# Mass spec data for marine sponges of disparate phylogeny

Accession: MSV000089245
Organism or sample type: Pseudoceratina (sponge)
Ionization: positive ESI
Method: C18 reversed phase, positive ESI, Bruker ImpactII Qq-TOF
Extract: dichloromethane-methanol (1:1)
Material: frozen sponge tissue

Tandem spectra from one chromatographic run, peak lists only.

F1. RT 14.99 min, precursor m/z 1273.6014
581.2427 (12%) / 582.2463 (4%) / 637.3053 (100%) / 638.3085 (35%) / 639.3113 (7%) / 1273.6023 (12%)

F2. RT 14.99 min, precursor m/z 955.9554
581.2427 (28%) / 582.2462 (9%) / 637.3053 (100%) / 638.3087 (36%) / 639.3121 (8%)

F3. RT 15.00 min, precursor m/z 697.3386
337.0240 (15%) / 393.0864 (26%) / 525.1806 (27%) / 526.1833 (6%) / 581.2429 (48%) / 582.2468 (17%) / 637.3046 (100%) / 638.3088 (35%) / 639.3118 (8%) / 659.2871 (44%)

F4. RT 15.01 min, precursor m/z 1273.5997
581.2423 (12%) / 582.2457 (4%) / 637.3051 (100%) / 638.3082 (35%) / 639.3109 (7%) / 1273.6007 (12%)

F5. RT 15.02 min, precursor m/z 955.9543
581.2427 (27%) / 582.2462 (9%) / 637.3050 (100%) / 638.3086 (36%) / 639.3115 (8%)

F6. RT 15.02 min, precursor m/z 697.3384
337.0238 (18%) / 393.0866 (30%) / 525.1807 (28%) / 526.1836 (8%) / 581.2431 (57%) / 582.2451 (18%) / 637.3047 (100%) / 638.3080 (37%) / 639.3110 (8%) / 659.2873 (45%)

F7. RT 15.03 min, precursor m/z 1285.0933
503.4468 (3%) / 581.2441 (8%) / 637.3052 (100%) / 638.3089 (34%) / 639.3108 (7%) / 659.2877 (51%) / 660.2916 (18%) / 661.2946 (4%) / 1273.6017 (7%) / 1274.6061 (4%)

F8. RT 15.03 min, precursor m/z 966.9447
581.2422 (30%) / 582.2454 (11%) / 637.3049 (100%) / 638.3086 (33%) / 639.3113 (8%) / 654.3309 (8%) / 659.2864 (63%) / 660.2901 (21%) / 661.2929 (5%) / 966.9495 (11%)

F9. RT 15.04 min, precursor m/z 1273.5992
581.2426 (14%) / 582.2464 (4%) / 637.3052 (100%) / 638.3085 (39%) / 639.3112 (8%) / 1273.6003 (11%)

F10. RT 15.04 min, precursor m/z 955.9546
581.2433 (28%) / 582.2465 (9%) / 637.3054 (100%) / 638.3089 (35%) / 639.3126 (8%)

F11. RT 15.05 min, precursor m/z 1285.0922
503.4468 (4%) / 581.2441 (8%) / 637.3058 (100%) / 638.3091 (36%) / 639.3127 (7%) / 644.4672 (3%) / 659.2874 (50%) / 660.2908 (18%) / 1273.6052 (6%) / 1274.6050 (4%)

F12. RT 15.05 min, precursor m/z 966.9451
581.2430 (30%) / 582.2456 (9%) / 637.3058 (100%) / 638.3091 (34%) / 639.3115 (8%) / 654.3323 (7%) / 659.2874 (56%) / 660.2911 (21%) / 661.2961 (4%) / 966.9470 (11%)

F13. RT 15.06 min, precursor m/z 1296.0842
637.3058 (19%) / 638.3102 (9%) / 659.2871 (100%) / 660.2906 (37%) / 661.2933 (8%) / 977.9368 (4%)

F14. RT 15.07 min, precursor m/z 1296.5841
204.0865 (5%) / 637.3064 (14%) / 638.3101 (7%) / 659.2883 (100%) / 660.2921 (36%) / 661.2959 (6%) / 977.9395 (4%) / 1296.5917 (5%)

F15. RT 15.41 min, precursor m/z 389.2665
127.0867 (2%) / 357.2413 (12%) / 358.2444 (3%) / 389.2663 (100%)

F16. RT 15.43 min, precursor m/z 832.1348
184.0735 (93%) / 282.2796 (100%) / 283.2833 (19%) / 369.3376 (16%) / 376.9503 (18%) / 378.9478 (35%) / 380.9458 (11%) / 601.1638 (8%) / 603.1624 (15%) / 832.1378 (18%)

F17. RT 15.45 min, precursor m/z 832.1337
184.0733 (100%) / 185.0767 (5%) / 204.0870 (8%) / 282.2797 (50%) / 283.2827 (7%) / 369.3370 (13%) / 376.9505 (9%) / 378.9482 (17%) / 603.1610 (7%) / 832.1375 (8%)

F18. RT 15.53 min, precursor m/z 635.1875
282.2787 (100%) / 283.2821 (21%) / 376.9500 (8%) / 378.9469 (13%) / 408.9755 (13%) / 410.9738 (26%) / 412.9707 (12%) / 603.1613 (11%) / 633.1906 (26%) / 635.1876 (62%)

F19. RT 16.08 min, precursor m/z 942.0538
282.2791 (100%) / 283.2829 (18%) / 376.9499 (20%) / 378.9481 (43%) / 380.9458 (16%) / 601.1644 (19%) / 603.1620 (40%) / 604.1652 (12%) / 605.1605 (17%) / 630.1732 (18%)

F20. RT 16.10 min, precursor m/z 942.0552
282.2789 (100%) / 283.2825 (19%) / 376.9495 (19%) / 378.9472 (43%) / 380.9453 (18%) / 601.1635 (19%) / 603.1612 (41%) / 604.1648 (11%) / 605.1600 (18%) / 630.1721 (17%)

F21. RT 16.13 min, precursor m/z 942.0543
282.2786 (100%) / 283.2825 (19%) / 376.9498 (19%) / 378.9471 (44%) / 380.9450 (14%) / 601.1626 (17%) / 603.1609 (40%) / 604.1638 (12%) / 605.1589 (17%) / 630.1718 (18%)

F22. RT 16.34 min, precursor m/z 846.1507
184.0730 (49%) / 204.0865 (8%) / 282.2788 (100%) / 283.2824 (17%) / 376.9492 (22%) / 378.9472 (40%) / 380.9456 (11%) / 601.1636 (9%) / 603.1603 (16%) / 846.1492 (17%)

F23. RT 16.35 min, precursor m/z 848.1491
184.0729 (23%) / 204.0869 (7%) / 282.2787 (100%) / 283.2821 (21%) / 376.9495 (15%) / 378.9473 (40%) / 380.9451 (19%) / 603.1603 (12%) / 846.1497 (14%) / 848.1479 (15%)

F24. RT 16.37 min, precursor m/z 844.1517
184.0732 (100%) / 185.0766 (8%) / 204.0870 (14%) / 282.2789 (94%) / 283.2822 (11%) / 376.9497 (25%) / 378.9474 (33%) / 601.1633 (10%) / 603.1624 (14%) / 844.1516 (9%)

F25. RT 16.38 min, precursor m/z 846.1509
184.0731 (83%) / 198.9747 (7%) / 204.0859 (15%) / 282.2788 (100%) / 283.2827 (17%) / 376.9495 (20%) / 378.9478 (35%) / 380.9449 (9%) / 603.1617 (10%) / 846.1500 (12%)

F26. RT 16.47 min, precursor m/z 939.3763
119.0857 (3%) / 181.0264 (2%) / 184.0735 (4%) / 204.0863 (4%) / 493.2138 (2%) / 494.2171 (3%) / 918.3964 (6%) / 919.4016 (3%) / 939.3757 (100%)

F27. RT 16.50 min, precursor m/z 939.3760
119.0859 (3%) / 126.0547 (2%) / 181.0260 (3%) / 184.0738 (5%) / 204.0863 (6%) / 493.2136 (3%) / 494.2197 (3%) / 918.3961 (6%) / 919.4011 (2%) / 939.3757 (100%)

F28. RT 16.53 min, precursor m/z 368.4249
126.0371 (5%) / 368.4252 (100%)

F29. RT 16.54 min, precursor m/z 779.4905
146.9831 (7%) / 184.0733 (100%) / 185.0766 (7%) / 186.0759 (7%) / 204.0867 (18%) / 387.2897 (6%) / 389.3067 (6%) / 599.5026 (3%) / 775.6092 (4%) / 776.6166 (6%)

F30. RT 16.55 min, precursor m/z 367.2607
365.2964 (5%) / 367.2610 (100%)

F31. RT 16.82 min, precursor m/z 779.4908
126.0545 (4%) / 184.0734 (100%) / 185.0760 (5%) / 186.0769 (7%) / 204.0871 (19%) / 387.2898 (6%) / 389.3054 (5%) / 776.6116 (4%)

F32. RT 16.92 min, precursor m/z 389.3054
95.0856 (8%) / 121.1015 (9%) / 123.0804 (15%) / 135.0801 (21%) / 149.0234 (13%) / 177.1276 (14%) / 179.1440 (18%) / 181.1218 (13%) / 347.2579 (18%) / 389.3056 (100%)

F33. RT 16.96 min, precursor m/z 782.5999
86.0966 (6%) / 146.9817 (23%) / 184.0731 (100%) / 185.0766 (4%) / 393.2953 (6%) / 413.2659 (13%) / 599.5000 (4%) / 782.5984 (15%)

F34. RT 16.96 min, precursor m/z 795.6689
86.0971 (3%) / 125.0001 (3%) / 146.9817 (11%) / 184.0731 (100%) / 185.0761 (5%) / 409.3287 (22%) / 410.3319 (6%) / 413.2662 (9%)

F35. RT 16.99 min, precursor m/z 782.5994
86.0969 (5%) / 146.9817 (19%) / 184.0730 (100%) / 185.0759 (5%) / 204.0867 (4%) / 393.2977 (7%) / 413.2666 (8%) / 782.6006 (16%)

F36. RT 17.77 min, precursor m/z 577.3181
447.2180 (5%) / 507.2739 (10%) / 535.2697 (60%) / 536.2746 (20%) / 577.3171 (100%)

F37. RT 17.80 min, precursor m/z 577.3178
435.2534 (4%) / 447.2185 (3%) / 461.2345 (2%) / 507.2762 (9%) / 508.2784 (4%) / 535.2700 (64%) / 536.2734 (24%) / 537.2758 (4%) / 577.3165 (100%)

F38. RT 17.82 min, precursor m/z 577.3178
435.2545 (4%) / 447.2190 (5%) / 506.2316 (3%) / 507.2752 (11%) / 508.2789 (4%) / 535.2706 (73%) / 536.2736 (27%) / 537.2763 (5%) / 549.3228 (3%) / 577.3177 (100%)

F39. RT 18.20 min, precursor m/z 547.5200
95.0858 (5%) / 210.1853 (100%) / 211.1891 (9%) / 227.2123 (21%) / 547.5189 (43%)

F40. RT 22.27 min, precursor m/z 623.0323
393.9719 (35%) / 455.9879 (30%) / 475.9962 (43%) / 477.9895 (39%) / 540.0062 (87%) / 558.0198 (36%) / 623.0313 (100%)

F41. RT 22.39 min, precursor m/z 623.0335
393.9702 (23%) / 455.9887 (26%) / 475.9923 (24%) / 477.9891 (21%) / 540.0062 (76%) / 558.0168 (31%) / 623.0314 (100%)

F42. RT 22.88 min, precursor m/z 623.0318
393.9720 (29%) / 455.9863 (26%) / 475.9944 (30%) / 477.9917 (39%) / 540.0054 (94%) / 558.0176 (39%) / 623.0320 (100%)

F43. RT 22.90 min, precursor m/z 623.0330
393.9713 (29%) / 455.9883 (25%) / 475.9925 (25%) / 477.9897 (33%) / 540.0069 (78%) / 623.0323 (100%)

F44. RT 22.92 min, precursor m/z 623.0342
331.9540 (31%) / 393.9723 (28%) / 455.9849 (30%) / 477.9897 (36%) / 540.0073 (85%) / 558.0187 (27%) / 623.0333 (100%)

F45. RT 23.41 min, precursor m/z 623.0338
393.9706 (34%) / 477.9883 (35%) / 540.0063 (90%) / 558.0154 (28%) / 623.0322 (100%)

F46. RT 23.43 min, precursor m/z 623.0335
331.9550 (27%) / 393.9699 (45%) / 475.9927 (29%) / 477.9890 (33%) / 540.0066 (70%) / 558.0165 (33%) / 623.0328 (100%)

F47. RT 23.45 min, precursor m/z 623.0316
393.9725 (43%) / 455.9883 (28%) / 477.9900 (44%) / 540.0060 (87%) / 558.0169 (42%) / 623.0311 (100%)

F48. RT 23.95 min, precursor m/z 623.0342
331.9544 (28%) / 393.9712 (43%) / 455.9868 (29%) / 475.9944 (31%) / 477.9926 (36%) / 540.0061 (82%) / 558.0167 (29%) / 623.0333 (100%)

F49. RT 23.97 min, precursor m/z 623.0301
331.9543 (26%) / 475.9945 (28%) / 477.9894 (39%) / 540.0049 (96%) / 558.0184 (30%) / 623.0313 (100%)

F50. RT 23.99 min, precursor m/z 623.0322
393.9721 (30%) / 475.9962 (32%) / 477.9892 (36%) / 540.0068 (76%) / 623.0309 (100%)

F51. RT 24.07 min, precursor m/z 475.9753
110.0713 (100%) / 111.0744 (5%) / 473.9770 (10%) / 475.9754 (27%)
